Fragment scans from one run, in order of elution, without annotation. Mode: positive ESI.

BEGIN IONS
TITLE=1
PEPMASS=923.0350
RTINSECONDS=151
175.9852 19
229.9212 13
245.9302 13
246.9185 12
247.9325 46
258.9661 12
319.9364 9
321.9311 20
342.9183 10
411.9413 10
431.9563 10
433.9437 22
454.9338 17
543.9680 11
565.9647 31
566.9534 11
657.9629 13
677.9771 85
678.9582 15
789.9883 100
790.9899 27
807.9975 10
END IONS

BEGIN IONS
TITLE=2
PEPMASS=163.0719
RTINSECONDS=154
83.0847 5
105.0330 68
140.0380 6
144.0397 9
163.0753 100
END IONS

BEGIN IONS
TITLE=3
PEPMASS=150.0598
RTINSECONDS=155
88.0143 7
95.0497 11
105.0318 100
106.0361 32
142.9424 7
END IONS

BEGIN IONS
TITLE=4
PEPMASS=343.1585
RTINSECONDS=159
105.0323 44
132.9498 4
163.0750 100
164.0769 17
179.9970 3
309.7720 4
END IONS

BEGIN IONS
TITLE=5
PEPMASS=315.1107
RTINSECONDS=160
105.0322 13
149.0585 100
150.0639 14
END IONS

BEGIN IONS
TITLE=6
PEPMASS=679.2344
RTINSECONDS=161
337.1027 54
338.1133 10
365.1353 100
366.1377 15
END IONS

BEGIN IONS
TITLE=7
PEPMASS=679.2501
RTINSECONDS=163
163.0713 4
337.1024 55
338.1069 9
339.1144 4
365.1360 100
366.1386 22
367.1494 3
END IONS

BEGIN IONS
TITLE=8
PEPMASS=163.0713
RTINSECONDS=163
98.9870 6
100.9919 11
105.0303 100
106.0337 6
138.9837 6
149.0652 13
163.0746 69
END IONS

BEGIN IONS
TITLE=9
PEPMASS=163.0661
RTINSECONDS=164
77.0364 12
105.0329 100
116.9965 9
118.9615 7
121.9690 8
131.0009 12
139.9803 10
143.9565 9
END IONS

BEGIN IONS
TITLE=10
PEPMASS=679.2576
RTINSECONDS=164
337.1041 53
338.1063 13
365.1357 100
366.1410 25
END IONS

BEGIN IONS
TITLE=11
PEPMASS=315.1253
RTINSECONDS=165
105.0327 12
149.0585 100
150.0631 13
END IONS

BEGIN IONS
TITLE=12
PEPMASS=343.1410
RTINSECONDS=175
105.0309 15
149.0659 4
163.0752 100
164.0780 11
189.9470 3
327.1880 6
END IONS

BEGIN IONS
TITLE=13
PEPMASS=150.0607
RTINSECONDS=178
105.0320 100
106.0344 16
128.0151 9
132.0020 10
134.0298 6
150.0623 48
END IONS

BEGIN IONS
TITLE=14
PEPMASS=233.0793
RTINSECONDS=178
95.0487 9
104.9603 5
105.0293 7
106.0366 14
160.9877 7
163.0018 8
170.0103 9
178.9995 16
180.9988 8
190.8785 7
192.0756 10
197.0093 10
202.9118 7
206.9245 6
212.9660 11
214.1829 8
218.0162 9
221.0751 10
229.0756 7
233.0772 100
END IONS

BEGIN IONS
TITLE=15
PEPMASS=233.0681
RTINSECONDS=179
77.0382 45
99.0777 55
105.0352 100
115.9549 30
150.9850 29
161.0000 48
162.9865 48
169.9865 38
179.0003 67
180.0168 43
187.0201 32
189.9888 46
190.0943 28
205.0133 35
207.0506 42
209.0761 39
210.1393 48
211.1251 43
215.0232 33
218.0754 97
219.0211 35
229.0829 32
END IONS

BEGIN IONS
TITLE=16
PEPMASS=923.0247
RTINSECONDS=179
175.9868 11
227.9265 8
229.9157 5
246.9172 5
247.9318 17
248.9157 5
250.9163 11
299.9248 8
321.9284 14
339.9378 6
451.9517 10
453.9476 7
454.9307 8
543.9658 6
545.9777 6
565.9562 9
657.9744 9
677.9744 34
678.9717 9
789.9897 58
790.9941 6
923.0115 100
END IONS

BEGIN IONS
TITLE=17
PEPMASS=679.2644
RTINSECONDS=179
337.1050 43
338.1084 11
365.1363 100
366.1361 25
END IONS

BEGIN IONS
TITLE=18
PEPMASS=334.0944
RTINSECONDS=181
105.0324 8
149.0596 100
150.0616 19
151.0669 5
167.0185 4
197.0110 7
268.9022 4
314.0484 4
334.0896 5
END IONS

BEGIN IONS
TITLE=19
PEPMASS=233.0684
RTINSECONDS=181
84.9564 20
105.0326 100
106.0326 20
116.9959 14
156.9875 27
160.9871 22
176.9303 18
178.9926 22
197.0104 24
200.0081 23
200.0370 60
204.9594 17
209.0605 26
209.9799 23
212.0106 25
215.0178 32
218.0726 28
END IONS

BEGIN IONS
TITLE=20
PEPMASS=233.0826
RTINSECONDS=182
79.0531 27
105.0321 100
106.0327 27
134.9389 28
149.0544 37
160.9878 39
178.9885 23
179.0043 33
188.9245 23
197.0012 47
204.9501 19
209.0650 65
210.9305 20
215.9227 29
218.0753 22
221.0753 38
221.2724 30
229.0780 20
END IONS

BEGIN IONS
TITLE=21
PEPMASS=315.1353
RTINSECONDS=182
105.0320 11
149.0588 100
150.0640 11
END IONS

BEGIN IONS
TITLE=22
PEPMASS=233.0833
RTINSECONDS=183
105.0322 80
106.0376 31
112.9899 33
145.0146 19
149.9388 33
151.0278 38
159.0040 22
163.0802 38
179.0078 41
189.0020 20
193.9232 22
197.0120 18
197.1526 23
209.0636 33
210.0606 32
210.9542 27
215.0241 81
216.0265 21
218.0672 100
229.0806 32
END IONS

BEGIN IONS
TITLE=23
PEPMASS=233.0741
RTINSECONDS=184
97.0384 5
104.9835 8
105.0344 17
106.0343 11
107.9465 5
135.0436 5
160.9644 6
163.0764 4
165.0491 4
189.1197 8
197.0081 16
206.9264 4
209.0628 19
214.9743 4
215.0231 7
216.0250 5
216.0440 5
218.0623 7
233.0768 100
END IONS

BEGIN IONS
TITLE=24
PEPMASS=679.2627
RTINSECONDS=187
337.1037 59
338.1057 9
365.1358 100
366.1389 21
END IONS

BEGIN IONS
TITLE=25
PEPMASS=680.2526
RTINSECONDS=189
337.1019 48
338.0609 3
338.1066 19
365.1354 100
366.1399 30
367.1393 5
END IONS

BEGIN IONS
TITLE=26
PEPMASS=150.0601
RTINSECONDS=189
81.0667 6
91.0542 9
105.0332 100
106.0413 6
110.0064 7
110.9746 6
118.0265 10
127.0458 8
131.9695 5
132.0011 10
133.9196 6
136.0499 6
144.9688 6
150.0615 70
END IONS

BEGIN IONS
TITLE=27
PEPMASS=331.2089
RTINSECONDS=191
105.0307 4
149.0588 100
150.0620 5
329.1907 9
331.2086 92
END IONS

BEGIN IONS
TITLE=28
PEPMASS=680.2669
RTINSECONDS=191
337.1021 44
338.1080 15
365.0682 4
365.1353 100
366.1392 21
367.1392 4
END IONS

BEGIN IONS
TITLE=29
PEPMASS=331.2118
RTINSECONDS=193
149.0589 100
150.0600 6
179.0058 3
282.0850 5
329.1919 10
331.2126 49
END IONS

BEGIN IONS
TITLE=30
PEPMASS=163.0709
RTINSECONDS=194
89.0158 10
91.0506 6
95.0060 8
105.0326 44
115.9553 7
131.9728 7
135.9821 5
137.0545 10
149.0657 9
151.0910 9
163.0738 100
END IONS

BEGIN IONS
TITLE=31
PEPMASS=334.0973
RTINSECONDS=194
105.0285 8
149.0586 100
150.0614 20
229.8652 3
332.2144 5
334.0972 17
END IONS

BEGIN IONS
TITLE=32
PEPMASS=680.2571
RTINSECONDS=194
337.1042 54
338.1168 6
365.1363 100
366.1381 26
END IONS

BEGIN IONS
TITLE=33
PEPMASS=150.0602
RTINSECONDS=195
77.0354 6
105.0084 9
105.0319 100
106.0348 38
122.0216 17
128.0177 5
128.9856 6
132.0053 10
138.0526 10
150.0595 47
END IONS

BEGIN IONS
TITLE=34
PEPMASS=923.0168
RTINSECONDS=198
245.9383 9
247.9330 4
248.9218 5
250.9101 6
257.9389 4
257.9645 5
268.9218 6
299.9296 8
317.9411 4
319.9288 5
321.9284 12
322.9397 4
337.1092 4
341.9292 5
451.9579 5
545.9543 4
563.9584 4
565.9589 16
566.9646 4
677.9713 42
789.9885 48
923.0122 100
END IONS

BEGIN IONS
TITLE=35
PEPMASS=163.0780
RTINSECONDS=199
84.9575 7
105.0316 40
127.0898 6
127.1648 5
135.0425 5
163.0761 100
END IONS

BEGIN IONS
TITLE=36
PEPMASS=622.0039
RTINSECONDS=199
105.0298 50
149.0534 100
162.9853 40
254.9376 38
270.9187 36
326.9757 38
327.8838 72
331.9687 60
336.0715 43
339.2086 43
349.9802 40
351.9460 40
353.9542 45
391.0069 41
410.9577 36
455.9810 41
477.9641 64
479.0742 53
537.3259 45
555.9895 45
575.9420 38
610.8853 45
END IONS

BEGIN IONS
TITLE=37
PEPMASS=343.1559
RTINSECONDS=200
105.0331 24
106.0376 3
149.0577 4
163.0742 100
164.0740 11
166.9462 5
238.9974 3
243.9215 3
END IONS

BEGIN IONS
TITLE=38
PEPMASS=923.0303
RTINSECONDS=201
185.9489 5
229.9193 6
245.9376 10
247.9320 20
249.8963 6
268.9262 4
291.9408 4
319.9367 8
320.9176 4
321.9256 10
433.9336 4
453.9441 8
471.9595 5
563.9615 7
565.9603 27
566.9424 8
657.9691 6
677.9727 50
678.9733 11
789.9877 63
790.9927 9
923.0165 100
END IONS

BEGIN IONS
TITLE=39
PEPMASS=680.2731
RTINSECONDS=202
337.1042 45
338.1086 10
365.0747 3
365.1339 100
366.1374 21
END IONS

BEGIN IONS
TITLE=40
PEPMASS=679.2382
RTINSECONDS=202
141.0179 3
337.1048 64
338.1067 13
365.1327 100
366.1371 20
551.8989 3
637.0565 3
END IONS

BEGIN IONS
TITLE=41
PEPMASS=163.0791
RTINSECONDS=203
105.0341 100
106.0347 8
117.0733 6
120.0801 8
120.9731 6
144.9931 5
163.0752 78
END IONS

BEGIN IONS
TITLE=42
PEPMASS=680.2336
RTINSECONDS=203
325.8100 3
337.0652 4
337.1035 63
338.1046 9
365.1356 100
366.1409 20
367.1366 4
391.0999 4
END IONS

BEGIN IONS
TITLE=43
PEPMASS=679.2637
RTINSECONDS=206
337.1036 49
338.1226 8
365.0756 4
365.1354 100
366.1421 26
367.1305 3
END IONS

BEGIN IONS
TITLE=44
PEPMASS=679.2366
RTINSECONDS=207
337.1045 50
338.1149 9
365.1349 100
366.1371 16
END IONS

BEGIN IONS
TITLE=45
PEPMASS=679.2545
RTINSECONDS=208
285.0610 3
337.1053 66
338.1063 10
365.0095 3
365.0656 6
365.1365 100
366.1372 25
367.1391 8
494.0147 3
550.9016 3
583.5491 5
END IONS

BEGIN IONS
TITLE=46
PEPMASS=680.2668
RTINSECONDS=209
337.1047 39
338.1045 5
365.0653 3
365.1352 100
366.1406 12
END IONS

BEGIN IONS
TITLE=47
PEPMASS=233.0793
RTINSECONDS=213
105.0331 16
131.0018 4
133.1064 5
163.0714 4
197.0133 9
198.9327 4
201.0645 5
208.8946 4
209.0657 6
213.9202 6
214.9521 8
215.0186 5
218.0718 7
233.0779 100
END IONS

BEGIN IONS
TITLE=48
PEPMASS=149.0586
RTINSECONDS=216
77.0384 2
95.0463 2
105.0309 24
106.0343 1
138.0240 2
140.9404 1
149.0576 100
END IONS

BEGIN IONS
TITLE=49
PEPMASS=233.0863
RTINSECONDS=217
105.0311 100
106.0339 19
123.9695 17
160.9929 18
163.0753 19
186.9362 35
188.9173 16
197.0141 38
209.0632 54
210.9482 15
211.9377 25
215.0188 47
END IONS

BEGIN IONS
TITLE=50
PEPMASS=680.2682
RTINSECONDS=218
337.0109 3
337.1058 44
338.1086 11
365.1342 100
366.1359 23
367.1431 6
368.1701 3
END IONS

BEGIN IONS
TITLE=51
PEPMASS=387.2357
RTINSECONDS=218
105.0312 9
113.1302 6
156.0959 9
162.0623 8
162.9935 6
174.9645 9
215.0247 12
241.0489 13
283.0507 6
307.1185 7
321.9728 11
326.9731 8
334.8409 10
336.0078 6
350.1164 10
359.8688 6
384.9982 7
387.2335 100
END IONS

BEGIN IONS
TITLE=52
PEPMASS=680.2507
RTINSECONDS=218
337.1048 49
338.1082 6
339.1102 3
365.1352 100
366.1375 18
END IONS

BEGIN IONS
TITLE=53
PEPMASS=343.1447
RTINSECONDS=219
105.0341 19
135.0501 3
163.0397 6
163.0750 100
164.0754 11
315.9912 3
END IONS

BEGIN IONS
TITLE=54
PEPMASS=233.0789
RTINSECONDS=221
105.0334 7
157.0589 8
163.0710 8
180.9108 4
182.0471 5
185.0784 6
191.9303 3
193.0388 4
198.0151 6
207.0515 8
208.9543 5
209.0683 13
209.9369 5
212.0081 6
215.0175 10
233.0771 100
END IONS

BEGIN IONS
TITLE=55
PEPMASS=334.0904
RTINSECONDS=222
105.0341 7
149.0590 100
150.0617 6
334.0936 19
END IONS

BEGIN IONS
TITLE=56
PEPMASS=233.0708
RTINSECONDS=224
105.0340 98
111.1179 41
117.9819 33
179.0002 52
188.9299 43
189.0409 39
197.0143 41
200.0509 61
200.9903 32
208.8877 48
209.0668 70
209.2530 56
211.0666 54
213.9382 63
215.0196 100
216.0275 35
218.0693 74
END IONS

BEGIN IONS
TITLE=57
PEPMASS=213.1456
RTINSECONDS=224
105.0311 24
122.9487 5
154.9413 6
162.0082 7
168.0053 9
180.9390 9
191.0585 7
196.9959 5
207.0191 7
213.1481 100
END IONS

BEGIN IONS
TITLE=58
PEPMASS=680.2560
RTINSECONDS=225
285.0635 3
337.1036 61
338.1073 17
365.0506 3
365.1353 100
366.0955 4
366.1367 28
593.2769 3
652.5443 3
END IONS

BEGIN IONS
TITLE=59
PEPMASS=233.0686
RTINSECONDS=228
81.0679 32
95.0514 37
105.0333 100
135.0639 30
137.9427 32
179.0007 29
196.9926 26
209.0618 60
215.0191 36
218.0716 38
END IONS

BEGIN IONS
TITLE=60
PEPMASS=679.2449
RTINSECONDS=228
337.1035 47
338.1116 6
365.1347 100
366.1396 20
367.1337 4
539.8313 3
END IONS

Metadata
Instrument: maXis
Run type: blank
Data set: Danone fermentation study
Repository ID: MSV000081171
